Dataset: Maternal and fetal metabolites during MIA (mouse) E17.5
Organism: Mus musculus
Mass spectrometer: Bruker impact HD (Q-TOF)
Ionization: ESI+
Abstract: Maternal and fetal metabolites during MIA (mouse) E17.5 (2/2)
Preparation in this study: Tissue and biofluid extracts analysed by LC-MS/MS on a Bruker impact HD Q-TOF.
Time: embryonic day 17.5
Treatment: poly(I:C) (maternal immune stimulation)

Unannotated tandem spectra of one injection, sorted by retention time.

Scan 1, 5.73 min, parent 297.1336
87.043 | 8; 99.081 | 13; 102.970 | 7; 122.101 | 10; 129.056 | 9; 129.989 | 7;
133.065 | 100; 134.071 | 25; 135.114 | 8; 136.158 | 5; 137.022 | 10; 145.019 | 7;
159.106 | 10; 164.120 | 12; 186.020 | 10; 192.962 | 9; 205.078 | 7; 212.085 | 10;
237.195 | 12; 238.072 | 6; 249.142 | 12; 249.177 | 4; 252.155 | 9; 257.143 | 10;
258.114 | 7; 266.088 | 11; 274.920 | 7; 277.221 | 19; 277.250 | 7; 278.246 | 9;
279.127 | 7; 280.233 | 8; 284.156 | 8; 295.164 | 11; 295.191 | 5; 295.243 | 13

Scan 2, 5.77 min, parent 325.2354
86.991 | 4; 97.102 | 7; 102.057 | 6; 113.963 | 4; 117.087 | 5; 122.025 | 12;
130.085 | 5; 133.099 | 5; 144.079 | 4; 149.016 | 5; 161.131 | 4; 179.003 | 6;
181.154 | 5; 187.110 | 6; 217.119 | 5; 223.032 | 5; 224.196 | 6; 233.074 | 5;
235.196 | 7; 237.029 | 4; 242.082 | 6; 243.071 | 4; 246.147 | 6; 261.020 | 8;
278.990 | 5; 281.082 | 6; 283.175 | 7; 289.252 | 5; 291.199 | 5; 295.095 | 6;
302.680 | 12; 306.164 | 5; 314.192 | 7; 314.682 | 5; 323.175 | 4; 325.236 | 100

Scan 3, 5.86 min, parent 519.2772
119.085 | 30; 123.043 | 23; 123.083 | 27; 123.123 | 17; 157.099 | 19; 171.121 | 22;
175.146 | 23; 185.125 | 16; 187.149 | 32; 197.126 | 23; 203.185 | 16; 219.022 | 20;
226.167 | 18; 229.160 | 24; 279.205 | 20; 299.087 | 23; 355.264 | 22; 393.317 | 34;
405.308 | 15; 413.231 | 31; 421.307 | 100; 422.315 | 38; 431.253 | 29; 432.258 | 29;
449.254 | 27; 450.258 | 21; 467.260 | 18; 468.274 | 15; 483.237 | 18; 495.261 | 87;
496.263 | 34; 501.311 | 18; 502.259 | 22; 502.320 | 19; 517.337 | 19; 519.278 | 48

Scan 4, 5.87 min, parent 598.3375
83.081 | 2; 85.028 | 2; 117.091 | 2; 148.115 | 2; 162.055 | 76; 163.057 | 3;
163.081 | 2; 189.074 | 2; 189.170 | 2; 190.049 | 27; 191.055 | 5; 198.129 | 2;
201.166 | 2; 205.158 | 2; 207.146 | 2; 208.060 | 100; 209.067 | 11; 231.129 | 2;
273.071 | 2; 303.160 | 3; 354.246 | 2; 355.262 | 5; 356.267 | 2; 407.805 | 3;
452.304 | 2; 544.298 | 2; 547.302 | 2; 559.276 | 3; 563.390 | 2; 575.283 | 3;
577.296 | 2; 577.361 | 2; 580.330 | 2; 581.353 | 2; 581.827 | 2; 596.393 | 2

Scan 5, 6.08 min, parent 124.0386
83.063 | 5; 101.947 | 4; 124.039 | 100

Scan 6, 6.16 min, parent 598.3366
109.028 | 2; 121.100 | 5; 128.048 | 2; 145.101 | 5; 153.807 | 2; 162.056 | 62;
163.056 | 3; 173.023 | 2; 177.165 | 2; 181.130 | 2; 190.051 | 25; 201.160 | 2;
203.183 | 2; 204.084 | 3; 208.061 | 100; 209.066 | 14; 227.181 | 3; 237.166 | 2;
239.177 | 2; 245.155 | 2; 251.163 | 2; 254.204 | 3; 281.039 | 2; 317.067 | 6;
337.254 | 2; 355.201 | 2; 355.215 | 3; 355.267 | 30; 356.265 | 7; 357.270 | 5;
374.282 | 3; 505.302 | 2; 509.248 | 2; 556.372 | 2; 562.318 | 2; 598.339 | 8

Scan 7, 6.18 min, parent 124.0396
102.968 | 6; 124.041 | 100

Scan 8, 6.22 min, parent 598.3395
95.087 | 3; 119.083 | 4; 144.046 | 3; 146.061 | 24; 147.064 | 7; 159.116 | 5;
162.055 | 61; 163.056 | 7; 173.130 | 3; 190.050 | 14; 199.155 | 3; 208.061 | 100;
209.063 | 10; 245.158 | 4; 251.165 | 3; 317.051 | 3; 355.264 | 37; 356.271 | 10;
360.252 | 3; 373.280 | 4; 484.950 | 3; 511.315 | 7; 529.327 | 3; 531.317 | 4;
547.337 | 3; 562.307 | 4; 575.312 | 3; 577.276 | 3; 577.312 | 4; 578.325 | 4;
580.331 | 5; 581.335 | 5; 595.273 | 4; 595.349 | 3; 596.337 | 3; 598.339 | 10

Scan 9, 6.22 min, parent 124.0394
80.051 | 8; 84.960 | 13; 122.018 | 6; 124.039 | 100

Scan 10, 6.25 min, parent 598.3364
81.069 | 1; 144.046 | 2; 145.096 | 1; 146.060 | 3; 147.060 | 1; 147.118 | 2;
159.114 | 2; 162.055 | 50; 163.058 | 7; 175.149 | 1; 185.132 | 2; 187.147 | 1;
190.050 | 22; 191.053 | 2; 192.057 | 1; 199.148 | 2; 208.059 | 100; 209.064 | 13;
210.064 | 2; 227.142 | 3; 227.182 | 1; 239.181 | 1; 245.155 | 2; 355.262 | 34;
356.262 | 6; 357.272 | 2; 373.274 | 5; 487.298 | 1; 554.316 | 1; 558.343 | 1;
562.319 | 3; 563.319 | 2; 577.303 | 4; 580.325 | 6; 581.335 | 2; 598.344 | 2

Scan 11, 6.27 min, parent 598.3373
133.101 | 2; 159.114 | 2; 162.056 | 75; 163.056 | 6; 171.118 | 2; 174.053 | 2;
189.130 | 3; 190.051 | 23; 199.140 | 2; 201.165 | 3; 208.029 | 4; 208.060 | 100;
209.064 | 15; 210.067 | 2; 213.162 | 3; 227.177 | 3; 239.177 | 3; 273.191 | 2;
355.264 | 33; 356.268 | 14; 495.282 | 2; 505.317 | 3; 513.280 | 2; 531.294 | 2;
532.298 | 2; 533.312 | 3; 559.308 | 3; 562.317 | 4; 577.302 | 11; 578.303 | 3;
578.329 | 3; 580.326 | 7; 581.351 | 2; 582.341 | 2; 595.319 | 5; 596.326 | 2

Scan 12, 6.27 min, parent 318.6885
97.992 | 17; 104.069 | 15; 121.100 | 14; 147.078 | 12; 167.094 | 22; 175.152 | 16;
182.072 | 15; 193.117 | 13; 197.047 | 12; 203.182 | 14; 204.008 | 12; 210.130 | 14;
218.120 | 12; 226.147 | 21; 228.068 | 14; 235.154 | 48; 244.154 | 23; 248.136 | 19;
257.149 | 38; 265.165 | 17; 266.155 | 100; 267.132 | 12; 268.777 | 12; 275.164 | 29;
276.190 | 13; 278.164 | 18; 281.142 | 24; 282.029 | 25; 303.692 | 14; 307.122 | 22;
307.180 | 29; 307.667 | 14; 316.184 | 41; 317.188 | 15

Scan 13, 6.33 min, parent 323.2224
83.045 | 6; 95.053 | 6; 95.084 | 6; 97.105 | 6; 99.991 | 6; 111.047 | 6;
123.043 | 100; 127.059 | 9; 143.057 | 6; 149.062 | 6; 151.072 | 7; 163.080 | 12;
184.078 | 7; 186.108 | 6; 219.108 | 8; 241.153 | 8; 247.110 | 8; 251.177 | 7;
272.150 | 7; 273.186 | 12; 275.158 | 9; 279.825 | 6; 291.177 | 7; 292.199 | 13;
294.252 | 6; 295.118 | 6; 301.052 | 6; 305.144 | 6; 305.206 | 97; 306.219 | 14;
309.675 | 8; 311.171 | 6; 312.662 | 7; 315.105 | 8; 320.689 | 7; 323.227 | 57

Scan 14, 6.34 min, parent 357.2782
95.084 | 6; 96.089 | 5; 105.069 | 6; 107.067 | 6; 110.057 | 7; 119.084 | 8;
122.107 | 12; 133.103 | 12; 135.118 | 10; 140.178 | 5; 155.104 | 6; 161.131 | 9;
176.112 | 6; 193.086 | 5; 199.145 | 7; 201.008 | 7; 201.166 | 13; 207.118 | 7;
207.985 | 7; 210.894 | 6; 217.193 | 6; 220.113 | 11; 221.153 | 10; 226.057 | 6;
231.064 | 7; 233.148 | 7; 247.171 | 9; 265.209 | 11; 266.146 | 7; 300.221 | 6;
301.028 | 6; 310.937 | 5; 338.127 | 6; 355.194 | 5; 355.318 | 6; 357.276 | 100

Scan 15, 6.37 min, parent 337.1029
84.961 | 6; 93.070 | 8; 111.118 | 9; 123.123 | 12; 133.068 | 9; 137.136 | 7;
143.019 | 8; 171.116 | 6; 172.957 | 7; 187.153 | 8; 199.024 | 11; 207.035 | 11;
209.085 | 7; 235.165 | 8; 244.113 | 9; 245.233 | 8; 252.942 | 7; 264.140 | 8;
265.180 | 14; 269.172 | 12; 274.158 | 14; 277.108 | 8; 289.091 | 8; 291.210 | 8;
293.854 | 10; 295.694 | 7; 304.163 | 7; 305.685 | 11; 306.168 | 10; 306.691 | 8;
306.956 | 12; 315.175 | 28; 319.241 | 7; 335.144 | 13; 335.217 | 28; 337.106 | 100

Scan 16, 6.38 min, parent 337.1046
81.070 | 12; 143.089 | 6; 145.102 | 11; 157.022 | 7; 165.003 | 9; 170.957 | 7;
189.080 | 10; 201.165 | 8; 202.961 | 9; 203.185 | 7; 226.980 | 9; 229.161 | 6;
235.129 | 9; 235.157 | 8; 239.183 | 9; 243.152 | 9; 256.132 | 8; 265.147 | 8;
277.154 | 11; 281.157 | 8; 291.005 | 15; 294.146 | 8; 295.686 | 6; 296.157 | 9;
296.184 | 7; 299.120 | 7; 300.153 | 9; 304.196 | 11; 305.164 | 8; 313.183 | 9;
317.153 | 7; 320.254 | 13; 320.388 | 7; 328.212 | 9; 335.219 | 13; 337.106 | 100

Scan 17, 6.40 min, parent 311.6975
95.079 | 6; 119.086 | 14; 121.099 | 8; 133.097 | 7; 159.033 | 6; 167.041 | 7;
185.131 | 7; 189.160 | 6; 191.099 | 6; 200.062 | 9; 200.129 | 9; 208.130 | 7;
217.144 | 19; 220.155 | 9; 226.154 | 20; 235.151 | 21; 238.173 | 9; 241.156 | 11;
244.157 | 22; 250.159 | 22; 253.164 | 15; 259.165 | 11; 279.232 | 11; 282.167 | 8;
288.683 | 65; 289.183 | 21; 289.685 | 8; 290.186 | 7; 291.188 | 12; 292.232 | 9;
297.682 | 17; 300.193 | 100; 300.689 | 42; 301.194 | 13; 309.190 | 6; 310.180 | 10

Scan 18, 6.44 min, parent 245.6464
79.059 | 11; 81.069 | 14; 113.037 | 10; 118.080 | 11; 131.085 | 9; 133.073 | 12;
133.102 | 10; 144.061 | 13; 147.121 | 10; 153.020 | 10; 157.010 | 13; 158.078 | 11;
161.119 | 9; 165.073 | 14; 171.027 | 15; 177.084 | 10; 178.094 | 22; 184.087 | 12;
189.088 | 10; 189.163 | 15; 197.113 | 13; 211.148 | 14; 215.128 | 12; 216.123 | 21;
225.129 | 36; 233.128 | 21; 234.140 | 100; 235.853 | 11; 236.137 | 13; 237.152 | 19;
239.096 | 10; 243.139 | 13

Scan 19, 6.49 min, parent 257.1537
104.106 | 14; 107.085 | 10; 111.122 | 12; 147.113 | 27; 160.117 | 12; 167.027 | 14;
169.109 | 11; 178.102 | 13; 184.088 | 11; 187.090 | 13; 191.017 | 12; 201.164 | 13;
206.103 | 14; 207.036 | 11; 207.145 | 12; 221.071 | 11; 222.167 | 10; 223.201 | 10;
225.131 | 40; 228.147 | 13; 233.132 | 100; 234.135 | 76; 243.146 | 25; 245.141 | 44;
246.142 | 45; 247.169 | 14; 251.072 | 11; 255.135 | 10

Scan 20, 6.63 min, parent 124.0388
80.051 | 4; 84.962 | 6; 115.964 | 8; 124.038 | 100

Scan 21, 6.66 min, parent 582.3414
128.049 | 1; 146.060 | 31; 147.063 | 4; 153.033 | 1; 157.097 | 1; 159.117 | 1;
161.135 | 2; 173.135 | 1; 174.055 | 19; 175.058 | 2; 192.065 | 100; 193.068 | 11;
213.164 | 2; 239.178 | 2; 245.153 | 3; 247.174 | 2; 261.180 | 2; 273.184 | 2;
355.263 | 37; 356.034 | 1; 356.267 | 12; 357.275 | 1; 373.272 | 3; 375.276 | 1;
425.343 | 1; 495.263 | 1; 533.297 | 1; 546.325 | 6; 547.316 | 2; 548.330 | 1;
561.269 | 1; 561.312 | 3; 564.335 | 7; 565.336 | 2; 579.299 | 1; 582.341 | 10

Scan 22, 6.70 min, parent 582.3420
128.050 | 3; 133.099 | 2; 146.060 | 50; 147.063 | 6; 147.117 | 3; 157.103 | 2;
174.055 | 20; 175.061 | 3; 183.118 | 1; 192.065 | 100; 193.043 | 2; 193.070 | 11;
199.147 | 2; 211.153 | 1; 213.167 | 1; 227.183 | 2; 245.152 | 3; 248.171 | 1;
254.203 | 3; 255.199 | 2; 259.178 | 2; 273.184 | 2; 355.263 | 46; 356.268 | 10;
373.272 | 4; 374.272 | 2; 497.291 | 2; 515.309 | 3; 516.309 | 2; 533.318 | 4;
546.321 | 5; 561.314 | 4; 562.316 | 2; 564.330 | 5; 579.309 | 2; 580.813 | 2

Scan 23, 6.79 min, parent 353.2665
95.085 | 3; 97.101 | 3; 121.100 | 2; 135.122 | 3; 159.112 | 2; 182.123 | 1;
183.057 | 2; 190.966 | 3; 195.089 | 2; 234.907 | 1; 249.031 | 5; 256.089 | 2;
262.151 | 4; 269.159 | 4; 271.155 | 4; 274.027 | 2; 290.116 | 2; 290.935 | 2;
295.112 | 2; 312.682 | 3; 313.297 | 4; 317.212 | 3; 331.324 | 2; 334.201 | 2;
334.309 | 2; 335.285 | 4; 339.150 | 2; 348.092 | 1; 349.765 | 2; 351.184 | 2;
351.213 | 2; 351.255 | 2; 351.308 | 4; 351.338 | 6; 353.265 | 100

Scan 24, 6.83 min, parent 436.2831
81.073 | 8; 113.029 | 7; 119.087 | 12; 121.101 | 16; 131.087 | 8; 135.115 | 14;
148.119 | 13; 151.082 | 9; 155.011 | 11; 161.132 | 14; 169.097 | 8; 177.169 | 11;
191.174 | 18; 201.164 | 14; 203.161 | 7; 203.182 | 10; 205.197 | 15; 206.205 | 11;
215.185 | 11; 226.252 | 12; 235.169 | 24; 247.173 | 12; 261.193 | 12; 264.270 | 27;
265.272 | 15; 273.117 | 8; 282.279 | 18; 289.098 | 9; 345.136 | 8; 362.245 | 13;
363.257 | 13; 383.329 | 15; 393.237 | 12; 401.340 | 22; 419.279 | 8; 436.286 | 100

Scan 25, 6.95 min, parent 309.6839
117.070 | 15; 119.081 | 17; 145.056 | 17; 145.101 | 18; 161.113 | 15; 163.146 | 19;
165.101 | 17; 183.085 | 16; 189.163 | 26; 192.117 | 16; 197.091 | 16; 207.093 | 20;
214.174 | 18; 216.114 | 14; 217.139 | 15; 219.831 | 25; 222.100 | 22; 238.060 | 16;
243.157 | 17; 248.144 | 58; 252.143 | 16; 258.150 | 19; 266.157 | 16; 277.137 | 17;
278.142 | 18; 285.146 | 17; 289.258 | 15; 290.917 | 22; 292.999 | 16; 293.918 | 19;
296.179 | 18; 298.176 | 100; 298.675 | 48; 299.158 | 17; 299.186 | 51; 307.180 | 30

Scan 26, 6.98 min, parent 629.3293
98.985 | 10; 101.024 | 3; 109.027 | 5; 127.039 | 6; 145.023 | 2; 145.052 | 3;
154.983 | 3; 155.011 | 14; 171.009 | 7; 173.019 | 14; 207.005 | 35; 208.012 | 3;
225.019 | 2; 226.016 | 3; 231.100 | 2; 242.123 | 4; 243.026 | 14; 245.045 | 3;
269.189 | 3; 281.042 | 21; 282.048 | 3; 299.049 | 4; 309.102 | 2; 317.062 | 100;
318.066 | 10; 400.220 | 2; 454.370 | 2; 519.304 | 4; 537.279 | 26; 538.286 | 10;
585.316 | 4; 588.175 | 2; 601.378 | 2; 627.262 | 2; 627.450 | 3; 627.535 | 2

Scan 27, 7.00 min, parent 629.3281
87.092 | 2; 95.087 | 2; 98.985 | 12; 109.030 | 8; 117.048 | 2; 127.039 | 6;
137.000 | 2; 140.993 | 3; 155.012 | 3; 167.124 | 2; 171.008 | 4; 173.020 | 14;
174.032 | 2; 183.003 | 3; 207.005 | 14; 208.132 | 2; 225.015 | 7; 243.026 | 10;
281.042 | 20; 282.056 | 2; 299.044 | 2; 305.345 | 2; 317.062 | 100; 318.066 | 7;
483.317 | 2; 501.266 | 4; 537.280 | 12; 538.294 | 2; 566.254 | 2; 585.287 | 3;
585.340 | 2; 587.326 | 5; 603.535 | 2; 613.390 | 2; 627.380 | 2; 627.435 | 2

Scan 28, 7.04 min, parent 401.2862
84.092 | 10; 95.085 | 11; 97.092 | 10; 109.897 | 11; 119.092 | 16; 124.122 | 11;
135.114 | 27; 137.061 | 9; 173.130 | 10; 180.897 | 10; 184.015 | 10; 195.117 | 17;
198.999 | 10; 203.155 | 10; 205.209 | 11; 212.985 | 17; 257.209 | 13; 265.066 | 11;
275.012 | 9; 275.177 | 9; 291.247 | 17; 293.015 | 10; 317.095 | 9; 317.210 | 10;
347.172 | 13; 353.314 | 9; 358.280 | 11; 360.163 | 11; 362.027 | 12; 378.049 | 9;
381.045 | 14; 385.322 | 11; 389.454 | 13; 399.240 | 10; 399.329 | 94; 401.285 | 100

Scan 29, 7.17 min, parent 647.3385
98.983 | 7; 109.029 | 5; 127.037 | 4; 171.003 | 6; 173.020 | 18; 174.021 | 3;
177.005 | 2; 183.006 | 7; 193.147 | 2; 207.006 | 25; 208.042 | 2; 225.016 | 5;
235.098 | 2; 243.025 | 17; 263.036 | 2; 281.042 | 9; 282.041 | 6; 299.048 | 3;
313.274 | 8; 316.867 | 2; 317.064 | 100; 318.068 | 3; 355.032 | 2; 356.167 | 2;
374.153 | 2; 402.309 | 2; 506.239 | 2; 509.324 | 3; 537.275 | 3; 597.715 | 2;
629.333 | 17; 630.338 | 7; 645.254 | 2; 645.321 | 3; 645.400 | 2; 645.498 | 3

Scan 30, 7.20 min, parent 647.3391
86.098 | 3; 98.985 | 20; 109.029 | 5; 127.038 | 7; 155.011 | 10; 171.004 | 8;
173.019 | 20; 174.030 | 2; 183.005 | 7; 207.003 | 26; 225.015 | 6; 228.191 | 3;
243.026 | 10; 245.045 | 3; 264.266 | 2; 281.041 | 24; 282.043 | 2; 290.933 | 3;
312.231 | 3; 313.274 | 5; 317.064 | 100; 317.960 | 3; 318.068 | 3; 319.076 | 3;
343.165 | 3; 425.385 | 2; 439.253 | 3; 488.962 | 2; 566.406 | 3; 575.289 | 2;
588.287 | 2; 614.206 | 2; 629.323 | 17; 630.322 | 4; 644.431 | 3; 645.105 | 3

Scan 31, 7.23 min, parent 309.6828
81.068 | 18; 111.024 | 24; 134.108 | 16; 155.935 | 16; 161.131 | 19; 166.999 | 14;
171.116 | 11; 189.085 | 11; 194.108 | 12; 198.100 | 14; 198.126 | 14; 203.027 | 21;
217.140 | 13; 226.146 | 12; 231.110 | 13; 233.070 | 30; 238.121 | 12; 244.158 | 19;
248.149 | 46; 254.114 | 12; 257.145 | 85; 258.147 | 19; 266.152 | 100; 267.161 | 13;
269.165 | 31; 269.874 | 16; 270.167 | 19; 275.149 | 14; 276.090 | 11; 278.161 | 22;
278.346 | 13; 280.131 | 14; 280.166 | 12; 285.919 | 15; 287.123 | 12; 287.171 | 15

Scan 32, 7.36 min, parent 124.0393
107.024 | 16; 107.055 | 8; 124.039 | 100

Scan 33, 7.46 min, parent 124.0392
123.056 | 54; 124.004 | 6; 124.039 | 100; 124.066 | 11; 124.088 | 27

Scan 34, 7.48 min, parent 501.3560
99.118 | 3; 111.005 | 3; 124.041 | 4; 129.054 | 3; 163.150 | 4; 175.177 | 3;
189.171 | 3; 201.172 | 6; 246.113 | 3; 281.187 | 3; 285.086 | 3; 300.227 | 3;
322.103 | 3; 337.270 | 5; 350.747 | 3; 425.220 | 3; 425.341 | 4; 427.823 | 3;
431.058 | 3; 439.307 | 3; 441.320 | 3; 443.335 | 3; 451.313 | 3; 457.724 | 3;
465.781 | 3; 470.972 | 3; 480.733 | 3; 485.360 | 5; 486.360 | 3; 492.261 | 3;
498.336 | 5; 498.386 | 3; 499.213 | 3; 499.309 | 8; 499.378 | 28; 501.355 | 100

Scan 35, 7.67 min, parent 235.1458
83.087 | 6; 84.014 | 3; 95.074 | 9; 96.094 | 9; 99.984 | 7; 103.041 | 9;
125.127 | 9; 131.002 | 51; 148.115 | 7; 149.013 | 25; 155.112 | 10; 167.025 | 13;
169.952 | 5; 170.114 | 32; 177.009 | 13; 179.119 | 38; 179.185 | 9; 189.099 | 9;
189.121 | 8; 198.127 | 100; 199.132 | 9; 200.912 | 9; 207.130 | 19; 235.143 | 37

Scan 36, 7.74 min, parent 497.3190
81.070 | 3; 121.105 | 2; 131.071 | 8; 132.076 | 4; 155.008 | 4; 169.062 | 3;
247.205 | 2; 247.246 | 3; 248.242 | 3; 259.155 | 2; 263.184 | 2; 267.043 | 3;
269.069 | 2; 304.083 | 3; 345.707 | 2; 348.092 | 3; 351.128 | 2; 356.165 | 3;
389.307 | 2; 399.318 | 2; 400.303 | 2; 401.823 | 3; 409.337 | 3; 417.348 | 2;
418.148 | 2; 421.194 | 2; 437.202 | 2; 455.316 | 3; 458.545 | 2; 467.224 | 2;
477.288 | 3; 479.281 | 7; 479.318 | 3; 495.308 | 7; 495.358 | 3; 497.321 | 100

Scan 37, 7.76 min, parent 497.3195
113.136 | 3; 131.072 | 8; 151.113 | 4; 155.010 | 7; 159.115 | 6; 165.091 | 7;
183.077 | 4; 217.162 | 4; 220.140 | 3; 231.045 | 4; 236.176 | 3; 243.211 | 4;
267.064 | 6; 285.910 | 6; 325.210 | 5; 327.198 | 3; 358.212 | 4; 374.116 | 3;
380.090 | 4; 383.145 | 3; 399.328 | 4; 415.250 | 5; 423.327 | 3; 424.171 | 3;
424.302 | 3; 433.323 | 4; 436.105 | 4; 442.344 | 3; 451.272 | 8; 466.299 | 4;
494.299 | 7; 494.370 | 4; 495.255 | 4; 495.309 | 9; 495.356 | 8; 497.319 | 100

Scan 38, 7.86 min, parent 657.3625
81.034 | 3; 87.045 | 2; 98.982 | 3; 109.029 | 3; 127.039 | 8; 129.102 | 2;
140.071 | 2; 155.013 | 4; 171.002 | 3; 172.018 | 2; 173.021 | 7; 183.002 | 4;
207.007 | 18; 207.991 | 1; 208.011 | 2; 225.011 | 3; 237.209 | 1; 243.027 | 8;
245.037 | 2; 281.040 | 16; 282.046 | 4; 299.055 | 2; 317.064 | 100; 318.024 | 1;
318.067 | 9; 319.071 | 2; 337.237 | 1; 425.348 | 1; 530.300 | 1; 565.229 | 1;
565.316 | 15; 566.322 | 4; 638.391 | 1; 655.364 | 3; 655.458 | 1; 657.362 | 2

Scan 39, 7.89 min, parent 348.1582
75.046 | 41; 85.031 | 33; 99.068 | 43; 111.064 | 46; 113.129 | 44; 136.932 | 41;
149.059 | 37; 151.029 | 41; 151.086 | 33; 154.937 | 83; 165.020 | 41; 172.951 | 100;
190.966 | 59; 193.039 | 37; 195.108 | 41; 195.972 | 33; 196.951 | 46; 198.127 | 37;
205.105 | 43; 213.133 | 33; 214.071 | 57; 215.219 | 52; 217.145 | 39; 243.060 | 48;
244.885 | 35; 251.001 | 43; 260.082 | 41; 284.109 | 41; 300.986 | 41; 306.075 | 54;
308.947 | 48; 315.224 | 37; 320.132 | 41; 336.189 | 57; 337.197 | 39; 346.279 | 44

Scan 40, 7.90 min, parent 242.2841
84.960 | 6; 85.101 | 9; 124.047 | 5; 137.135 | 3; 142.003 | 6; 168.167 | 7;
191.114 | 11; 192.061 | 5; 202.217 | 5; 207.196 | 6; 213.135 | 5; 222.121 | 5;
222.992 | 4; 223.087 | 4; 240.242 | 2; 242.282 | 100
